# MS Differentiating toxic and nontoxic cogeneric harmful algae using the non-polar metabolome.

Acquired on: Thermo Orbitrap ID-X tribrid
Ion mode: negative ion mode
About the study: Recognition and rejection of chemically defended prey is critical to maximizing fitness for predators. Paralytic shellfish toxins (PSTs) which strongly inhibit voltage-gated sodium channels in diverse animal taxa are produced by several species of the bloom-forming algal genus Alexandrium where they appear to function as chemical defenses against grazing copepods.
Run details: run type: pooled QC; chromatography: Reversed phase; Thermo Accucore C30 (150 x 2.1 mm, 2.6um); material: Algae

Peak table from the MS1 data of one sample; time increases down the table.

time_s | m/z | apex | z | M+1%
52 | 449.195 | 6.8e5 | 1 | 23
52 | 405.169 | 6.3e5 | - | -
52 | 477.190 | 6.0e5 | 1 | 33
52 | 423.143 | 6.0e5 | - | -
52 | 371.171 | 5.8e5 | - | -
52 | 343.139 | 5.3e5 | - | -
52 | 299.150 | 4.7e5 | - | -
52 | 319.095 | 4.4e5 | - | -
52 | 493.185 | 4.3e5 | - | -
52 | 315.145 | 4.3e5 | - | -
52 | 317.124 | 4.1e5 | - | -
52 | 283.155 | 4.1e5 | - | -
52 | 457.208 | 4.1e5 | - | -
52 | 523.233 | 3.8e5 | - | -
52 | 259.119 | 3.6e5 | - | -
52 | 505.222 | 3.6e5 | - | -
52 | 475.175 | 3.5e5 | - | -
52 | 461.195 | 3.5e5 | - | -
52 | 509.165 | 3.4e5 | - | -
52 | 421.200 | 3.3e5 | - | -
52 | 359.150 | 3.2e5 | - | -
52 | 431.229 | 3.1e5 | - | -
52 | 287.114 | 3.1e5 | - | -
52 | 417.213 | 3.1e5 | - | -
52 | 643.398 | 2.9e5 | 1 | 67
52 | 352.140 | 2.9e5 | - | -
52 | 383.171 | 2.8e5 | - | -
52 | 255.124 | 2.8e5 | - | -
52 | 419.192 | 2.7e5 | - | -
52 | 241.108 | 2.7e5 | - | -
52 | 453.190 | 2.7e5 | - | -
52 | 513.197 | 2.7e5 | - | -
52 | 408.151 | 2.6e5 | - | -
52 | 195.103 | 2.6e5 | - | -
52 | 475.211 | 2.5e5 | - | -
52 | 654.430 | 2.4e5 | - | -
52 | 513.235 | 2.3e5 | - | -
52 | 439.198 | 2.3e5 | - | -
52 | 321.147 | 2.3e5 | - | -
52 | 464.178 | 2.2e5 | - | -
